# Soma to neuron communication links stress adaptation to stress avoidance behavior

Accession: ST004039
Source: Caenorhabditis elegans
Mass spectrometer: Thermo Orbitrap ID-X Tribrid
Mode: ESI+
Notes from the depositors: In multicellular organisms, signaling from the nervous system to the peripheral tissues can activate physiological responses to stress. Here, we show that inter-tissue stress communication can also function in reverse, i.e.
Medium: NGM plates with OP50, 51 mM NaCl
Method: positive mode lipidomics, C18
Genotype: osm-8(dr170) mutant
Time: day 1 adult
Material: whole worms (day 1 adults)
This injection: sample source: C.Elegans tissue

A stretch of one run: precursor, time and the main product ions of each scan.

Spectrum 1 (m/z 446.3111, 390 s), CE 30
- 88.1121|999
- 104.0978|316
- 180.1039|363
- 247.9065|284

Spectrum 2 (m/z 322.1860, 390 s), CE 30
- 54.2932|999
- 59.7098|825
- 66.3446|870
- 113.0596|942
- 139.6339|912
- 146.8824|787
- 156.4928|906
- 194.5151|810

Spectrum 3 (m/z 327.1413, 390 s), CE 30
- 81.0129|868
- 110.9690|875
- 114.9647|824
- 253.1644|999

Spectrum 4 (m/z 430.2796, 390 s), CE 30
- 51.9717|410
- 56.1678|381
- 58.7985|361
- 66.0631|361
- 88.1120|999
- 99.8239|423
- 137.3969|371
- 192.4863|364
- 205.7034|358
- 394.5573|377

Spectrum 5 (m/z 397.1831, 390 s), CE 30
- 65.0921|950
- 86.2980|855
- 140.1144|903
- 196.3537|979
- 304.7068|999

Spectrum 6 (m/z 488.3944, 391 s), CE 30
- 58.2780|452
- 88.1121|999
- 92.2125|406
- 107.7709|500
- 294.8026|430

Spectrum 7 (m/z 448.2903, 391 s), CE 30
- 57.1576|139
- 88.1117|999
- 102.2190|159
- 113.0596|202
- 224.1432|150

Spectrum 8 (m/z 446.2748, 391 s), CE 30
- 88.1120|999
- 120.0798|510
- 180.1022|597
- 284.9576|277
- 337.2285|326
- 342.0216|286

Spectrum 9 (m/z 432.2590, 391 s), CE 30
- 74.0961|355
- 88.1121|999
- 92.0318|293
- 119.0851|385
- 123.0806|332

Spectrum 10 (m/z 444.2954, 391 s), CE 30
- 88.1121|999
- 90.4389|657
- 113.4069|707
- 119.2839|713
- 300.2227|671
- 363.5917|648

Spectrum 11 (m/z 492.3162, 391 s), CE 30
- 59.0604|445
- 73.8009|474
- 88.1118|870
- 94.4729|420
- 102.1278|999
- 103.2870|457
- 117.4423|398

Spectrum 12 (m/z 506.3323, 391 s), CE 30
- 88.1119|999
- 99.0440|493
- 100.0576|391
- 238.0811|395

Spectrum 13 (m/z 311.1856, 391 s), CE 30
- 54.9902|682
- 63.0236|818
- 67.0320|676
- 67.0779|834
- 73.9983|812
- 76.0186|854
- 86.1104|802
- 88.0754|666
- 89.9081|757
- 95.9606|650
- 95.9693|643
- 96.8618|839
- 101.0379|702
- 101.0487|702
- 140.8512|838
- 141.1339|689
- 142.0716|631
- 144.8158|841
- 153.1510|668
- 153.8508|638
- 167.0708|855
- 170.7939|680
- 170.9316|755
- 181.1422|793
- 206.0927|751
- 207.9941|841
- 226.0648|694
- 230.8312|759
- 277.9283|999
- 281.7854|668
- 284.7774|782
- 285.1986|788
- 290.2368|970
- 298.9015|859
- 311.1853|815

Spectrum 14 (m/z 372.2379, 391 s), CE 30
- 81.0939|304
- 88.1122|999
- 89.9569|301
- 181.8945|284

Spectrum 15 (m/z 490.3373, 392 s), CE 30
- 59.0606|590
- 70.0115|455
- 88.1121|999
- 102.1274|452
- 103.9277|424
- 186.9197|421
- 215.9108|449

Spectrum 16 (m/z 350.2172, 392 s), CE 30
- 82.9859|901
- 97.0654|999
- 100.8705|889
- 124.0444|908

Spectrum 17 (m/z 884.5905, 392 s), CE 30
- 184.0520|37
- 184.0731|999
- 826.5402|45

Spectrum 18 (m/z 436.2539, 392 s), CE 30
- 67.9894|144
- 149.0231|999
- 167.0332|216
- 176.1253|145

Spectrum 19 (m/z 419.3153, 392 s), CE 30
- 57.0696|412
- 59.0603|882
- 71.0855|999
- 85.1010|522
- 149.0235|995

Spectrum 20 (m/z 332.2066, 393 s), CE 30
- 82.8790|739
- 111.0793|999
- 154.0820|757
- 171.8607|797

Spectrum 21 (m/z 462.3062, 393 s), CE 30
- 88.1118|999
- 109.1009|554
- 410.7519|528
- 429.3268|522

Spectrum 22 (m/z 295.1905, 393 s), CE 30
- 56.4724|785
- 58.2056|802
- 83.7573|999
- 86.8144|862
- 131.2599|768
- 193.5784|882
- 194.9106|788

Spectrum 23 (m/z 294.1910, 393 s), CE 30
- 51.4592|889
- 58.6904|829
- 101.0601|999
- 289.7574|748

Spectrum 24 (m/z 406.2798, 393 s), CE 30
- 88.1123|999
- 88.9645|721
- 113.0448|596
- 291.7828|579
- 303.8087|572

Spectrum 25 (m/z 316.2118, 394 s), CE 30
- 51.9291|760
- 69.8856|583
- 88.1116|999
- 102.0908|858

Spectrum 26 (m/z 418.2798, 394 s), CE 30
- 65.4355|479
- 88.1119|999
- 107.3126|486
- 158.1266|525
- 190.3852|444

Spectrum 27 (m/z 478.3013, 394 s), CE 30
- 88.1122|999
- 152.8342|254
- 276.7183|265
- 280.1540|255
- 458.5333|232

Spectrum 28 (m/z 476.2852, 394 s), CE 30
- 62.0169|778
- 88.1119|999
- 123.0814|769
- 268.2369|772

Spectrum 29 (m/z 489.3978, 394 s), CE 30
- 59.0602|785
- 88.1123|999
- 97.9755|877
- 184.0276|778
- 351.0538|901

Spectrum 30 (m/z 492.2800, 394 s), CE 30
- 59.0603|702
- 88.1123|787
- 97.0642|999
- 102.1276|953
- 378.4379|655
- 422.1246|593
- 428.4522|596
- 471.6708|633
- 471.7623|676

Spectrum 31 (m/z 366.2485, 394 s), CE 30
- 75.4779|823
- 95.0854|999
- 95.3062|865
- 110.4764|784
- 155.9096|913
- 165.6541|841
- 315.9953|882

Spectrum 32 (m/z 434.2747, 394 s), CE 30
- 88.1117|999
- 96.9615|571
- 234.0205|485
- 401.3660|516

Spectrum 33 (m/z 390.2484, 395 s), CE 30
- 71.0855|190
- 82.9489|118
- 149.0231|999
- 167.0337|160

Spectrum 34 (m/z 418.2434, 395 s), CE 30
- 58.0309|993
- 60.2378|737
- 88.1124|999
- 134.8429|684
- 206.5553|914
- 215.5372|659
- 306.4696|699

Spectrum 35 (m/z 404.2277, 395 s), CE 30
- 74.7240|430
- 88.1120|999
- 112.6618|437
- 130.2834|495
- 134.5767|511
- 145.9745|447
- 347.2006|497

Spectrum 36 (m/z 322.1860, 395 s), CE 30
- 51.8211|687
- 63.2038|999
- 72.5412|803
- 84.3304|677
- 92.6647|630
- 105.9557|676
- 112.7438|622
- 165.8581|722
- 185.3401|730

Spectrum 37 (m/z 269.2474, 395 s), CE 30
- 79.0108|979
- 115.0135|876
- 152.6183|999
- 235.3119|962

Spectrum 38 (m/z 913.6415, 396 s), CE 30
- 155.4715|234
- 184.0732|999
- 373.5035|219
- 400.3460|289
- 716.8450|261

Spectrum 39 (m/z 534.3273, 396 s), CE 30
- 91.3905|896
- 94.8054|905
- 106.3148|956
- 227.4061|860
- 247.3462|778
- 397.5023|999
- 404.2869|753
- 529.4536|847

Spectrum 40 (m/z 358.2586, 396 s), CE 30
- 73.5068|535
- 88.1121|999
- 99.6280|495
- 102.1275|534
- 129.8682|538
- 212.3103|505
- 221.3257|547
- 228.2953|597
- 340.4263|539
